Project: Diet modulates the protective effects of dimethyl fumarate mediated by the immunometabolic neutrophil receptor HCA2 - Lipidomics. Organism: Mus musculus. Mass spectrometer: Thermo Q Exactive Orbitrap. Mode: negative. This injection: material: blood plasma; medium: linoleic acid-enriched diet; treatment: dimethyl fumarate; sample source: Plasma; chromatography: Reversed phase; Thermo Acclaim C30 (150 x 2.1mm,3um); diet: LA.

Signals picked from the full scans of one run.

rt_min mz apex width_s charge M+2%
16.76 708.652 8.0e4 24 - -
16.76 2354.240 7.9e4 16 - -
16.76 1447.616 7.3e4 18 1 -
16.76 1079.629 7.2e4 16 - -
16.76 1689.557 6.5e4 32 1 -
16.76 1488.569 6.5e4 29 - -
16.76 1121.765 6.2e4 31 1 -
16.76 1407.579 6.0e4 29 - -
16.81 1471.578 3.8e5 22 1 31
16.81 1539.566 3.1e5 18 1 29
16.81 1417.607 2.3e5 18 1 22
16.81 1325.575 2.1e5 20 1 53
16.81 1393.562 1.6e5 22 1 56
16.81 1189.764 1.1e5 30 1 -
16.81 956.659 7.0e4 27 - -
16.81 2208.236 6.9e4 12 - -
16.81 509.495 5.0e4 73 - -
16.86 682.637 5.2e5 18 1 -
16.86 728.642 2.0e5 16 - -
16.86 1607.556 1.7e5 27 1 29
16.86 1461.549 1.4e5 20 - -
16.86 1529.534 1.0e5 21 1 -
16.86 1621.568 1.0e5 28 1 -
16.86 1008.742 9.5e4 20 1 -
16.86 1554.583 9.5e4 27 - -
16.86 1675.542 8.0e4 36 1 -
16.86 1463.551 7.8e4 20 - -
16.86 1597.523 6.4e4 34 - -
16.89 1104.867 6.1e5 9 1 25
16.89 870.705 4.1e5 8 1 11
16.89 1671.381 3.0e5 9 1 -
16.89 1808.356 2.5e5 9 1 -
16.89 1875.340 2.5e5 6 1 -
16.89 902.724 2.3e5 8 - -
16.89 974.587 2.3e5 8 1 29
16.89 1944.333 2.3e5 6 - -
16.89 1128.641 2.1e5 10 1 -
16.89 938.629 2.1e5 8 1 81
16.89 914.647 1.9e5 8 1 34
16.89 1736.365 1.8e5 8 1 -
16.89 972.589 1.7e5 8 1 -
16.89 970.669 1.6e5 10 1 -
16.89 2011.315 1.6e5 11 1 -
16.89 1668.381 1.5e5 8 1 -
16.89 1196.628 1.5e5 8 - -
16.89 933.716 1.4e5 8 1 -
16.89 878.672 1.2e5 10 1 -
16.89 857.780 1.0e5 8 - -
16.89 2148.288 9.0e4 14 - -
16.89 982.635 8.7e4 8 - -
16.89 890.610 5.7e4 10 - -
16.93 992.665 1.0e6 11 1 17
16.93 1060.651 3.0e5 10 1 22
16.93 888.716 2.1e5 13 1 -
16.93 1006.677 1.4e5 14 - -
16.93 1171.783 1.4e5 22 1 -
16.93 785.625 1.2e5 13 - -
16.93 842.711 1.0e5 10 - -
16.93 856.622 9.3e4 8 1 -
16.93 842.631 9.2e4 13 - -
16.93 968.703 7.1e4 10 - -
16.93 852.613 6.0e4 10 - -
16.93 1142.655 4.8e4 16 - -
16.93 892.609 4.4e4 8 - -
16.96 647.620 2.1e5 10 - -
16.96 709.612 1.5e5 9 1 -
16.96 1058.759 6.6e4 12 - -
16.96 942.811 6.2e4 8 - -
16.96 762.625 6.0e4 9 - -
16.96 1016.803 5.9e4 10 - -
16.96 870.661 3.6e4 12 - -
16.99 648.632 1.1e6 12 1 12
16.99 938.691 4.4e5 18 1 30
16.99 684.610 4.3e5 9 - -
16.99 711.629 4.0e5 14 - -
16.99 686.607 1.5e5 9 1 -
16.99 682.593 1.4e5 12 - -
16.99 1074.668 6.9e4 18 1 -
16.99 730.580 6.3e4 9 - -
16.99 812.535 5.9e4 8 - -
16.99 638.611 4.1e4 9 - -
17.03 976.741 1.3e5 12 1 -
17.08 738.666 1.1e5 17 1 -
17.08 1147.784 8.7e4 14 1 -
17.08 692.659 8.6e4 11 1 -
17.08 780.595 7.9e4 10 1 61
17.08 802.651 5.1e4 22 1 -
17.08 998.763 4.2e4 10 1 -
17.11 1002.757 8.6e4 15 1 27
17.15 668.624 8.7e5 9 1 11
17.15 622.617 5.5e5 9 1 10
17.15 685.614 2.7e5 19 1 -
17.15 658.595 2.4e5 9 1 31
17.15 810.642 2.3e5 15 1 -
17.15 834.645 8.9e4 13 1 -
17.15 878.631 5.3e4 11 1 -
17.15 882.708 3.8e4 15 - -
17.18 706.640 2.8e5 11 1 -
17.18 660.633 1.6e5 11 1 -
17.18 696.611 9.8e4 11 - -
17.18 723.630 9.1e4 11 1 -
17.18 844.647 8.9e4 18 1 -
17.18 840.699 4.2e4 9 1 -
17.18 720.655 3.7e4 7 - -
17.21 772.626 5.4e4 13 1 -
17.24 652.628 6.3e4 13 1 -
17.24 745.687 6.0e4 7 - -
17.24 745.547 5.7e4 7 - -
17.24 952.744 5.5e4 11 - -
17.24 1139.754 4.8e4 19 1 -
17.27 914.690 4.3e5 17 1 18
17.27 862.713 2.8e5 15 1 -
17.27 824.702 1.2e5 11 - -
17.27 982.678 9.2e4 17 1 -
17.27 930.700 7.3e4 15 1 -
17.27 1050.666 5.5e4 17 1 -
17.27 887.695 4.3e4 7 - -
17.27 744.609 3.8e4 7 - -
17.27 1034.759 3.8e4 19 1 -
17.27 802.691 3.7e4 11 - -
17.30 984.746 7.0e5 12 1 -
17.30 858.711 2.3e5 8 - -
17.30 826.626 1.9e5 10 1 23
17.30 555.480 1.4e5 9 1 -
17.30 1052.732 1.4e5 12 1 -
17.30 830.546 1.3e5 10 1 39
17.30 828.545 1.1e5 10 1 -
17.30 960.830 1.1e5 10 1 33
17.30 1120.719 8.6e4 9 1 -
17.30 812.701 7.8e4 10 - -
17.30 926.695 6.5e4 9 - -
17.30 1188.703 6.3e4 10 - -
17.30 746.566 6.1e4 10 - -
17.30 794.554 5.8e4 8 - -
17.30 1256.691 5.6e4 9 1 -
17.30 848.678 5.0e4 10 - -
17.30 1324.679 4.8e4 10 1 -
17.30 1118.654 4.4e4 15 - -
17.30 1254.623 4.0e4 12 - -
17.30 876.612 3.9e4 8 - -
17.30 1186.639 3.9e4 14 1 -
17.33 729.638 9.7e5 12 1 12
17.33 677.553 4.1e5 10 1 13
17.33 756.674 2.8e5 10 1 18
17.33 780.636 2.4e5 12 1 15
17.33 808.626 1.2e5 10 1 -
17.33 1165.770 1.2e5 19 1 28
17.33 726.663 1.0e5 15 1 -
17.33 789.675 6.1e4 8 - -
17.33 978.759 4.8e4 21 1 -
17.33 764.680 4.7e4 9 - -
17.33 1024.851 4.6e4 14 1 -
17.33 848.624 4.5e4 10 - -
17.33 1187.750 3.8e4 21 - -
17.33 836.656 3.7e4 28 1 -
17.33 748.568 3.6e4 10 - -
17.36 724.649 2.3e5 10 1 -
17.36 794.597 2.1e5 12 1 -
17.36 796.522 1.4e5 10 1 109
17.36 928.799 9.2e4 10 1 -
17.36 749.613 6.1e4 10 - -
17.36 378.375 3.6e4 6 - -
17.39 1010.762 3.3e5 14 1 -
17.39 762.528 9.9e4 10 1 -
17.39 1078.747 7.8e4 12 1 -
17.39 762.561 6.6e4 10 1 87
17.39 1146.737 4.8e4 14 1 -
17.41 664.628 1.1e5 15 1 -
17.41 710.634 7.6e4 20 - -
17.41 1072.761 4.5e4 14 1 -
17.41 1174.800 4.3e4 16 - -
17.41 1215.787 3.9e4 16 1 -
17.41 887.730 3.6e4 6 - -
17.41 986.799 3.5e4 26 - -
17.44 941.699 4.6e5 20 1 18
17.44 1009.686 2.5e5 18 1 18
17.44 1077.673 1.9e5 18 1 18
17.44 813.688 1.9e5 15 1 17
17.44 1036.777 6.9e4 23 1 -
17.44 1033.752 5.1e4 11 - -
17.44 1000.766 4.9e4 11 1 -
17.44 998.791 4.2e4 8 1 -
17.44 902.734 4.1e4 18 1 -
17.50 870.709 8.8e5 11 1 17
17.50 784.627 3.4e5 15 1 -
17.50 824.703 3.2e5 11 1 17
17.50 887.694 1.0e5 11 1 -
17.50 939.700 1.0e5 11 1 -
17.50 974.755 5.6e4 10 1 -
17.50 818.632 5.3e4 23 1 -
17.50 1006.683 4.5e4 8 - -
17.55 1191.786 1.3e5 25 1 34
17.55 852.615 8.4e4 15 1 -
17.55 902.690 7.1e4 15 1 -
17.55 983.785 5.8e4 15 - -
17.55 862.676 5.7e4 10 1 -
17.55 920.603 4.6e4 13 1 -
17.55 988.591 4.4e4 13 - -
17.55 1056.579 4.0e4 11 - -
17.58 1028.735 2.7e5 12 1 22
